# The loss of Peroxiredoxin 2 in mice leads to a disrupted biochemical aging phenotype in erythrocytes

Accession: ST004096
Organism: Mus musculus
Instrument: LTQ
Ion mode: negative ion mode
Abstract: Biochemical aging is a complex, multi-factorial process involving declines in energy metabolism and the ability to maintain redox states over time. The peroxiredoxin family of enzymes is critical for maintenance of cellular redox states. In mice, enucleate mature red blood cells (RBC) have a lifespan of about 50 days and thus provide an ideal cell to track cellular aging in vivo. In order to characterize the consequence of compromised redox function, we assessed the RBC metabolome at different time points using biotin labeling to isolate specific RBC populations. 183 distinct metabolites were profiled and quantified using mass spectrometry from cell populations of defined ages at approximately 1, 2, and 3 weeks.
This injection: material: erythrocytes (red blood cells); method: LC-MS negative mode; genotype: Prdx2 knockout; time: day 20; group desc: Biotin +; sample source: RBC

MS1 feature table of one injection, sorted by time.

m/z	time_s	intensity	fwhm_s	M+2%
357.9	292	1.6e3	5	-
414.5	292	1.6e3	2	-
521.8	292	1.4e3	3	-
366.0	292	1.3e3	4	-
478.5	292	1.1e3	7	-
410.2	292	9.6e2	3	-
592.5	292	9.3e2	3	-
344.5	292	1.1e4	2	-
345.5	292	9.7e3	2	-
343.5	292	8.7e3	1	-
342.5	292	5.0e3	2	-
341.4	292	3.7e3	3	-
340.5	292	3.0e3	3	-
339.4	292	2.9e3	3	-
337.6	292	2.1e3	2	-
336.4	292	1.4e3	3	-
447.6	292	1.3e3	4	-
419.3	292	1.1e3	7	-
452.3	292	1.0e3	2	-
468.8	292	9.4e2	3	-
486.9	292	9.3e2	3	-
335.6	293	2.4e3	1	-
370.6	293	2.2e3	14	-
431.7	293	1.8e3	3	-
387.5	293	1.6e3	7	-
462.7	293	1.6e3	12	-
412.4	293	1.4e3	2	-
436.5	293	1.3e3	4	-
480.6	293	1.2e3	6	-
274.2	293	1.1e3	5	-
376.4	293	1.0e3	2	-
309.1	293	2.1e3	11	-
273.0	293	1.8e3	6	-
458.6	293	1.5e3	4	-
321.5	293	1.4e3	4	-
391.0	293	1.2e3	3	-
454.1	293	1.1e3	3	-
435.6	293	9.7e2	10	-
624.7	293	9.7e2	3	-
517.3	294	1.6e3	3	-
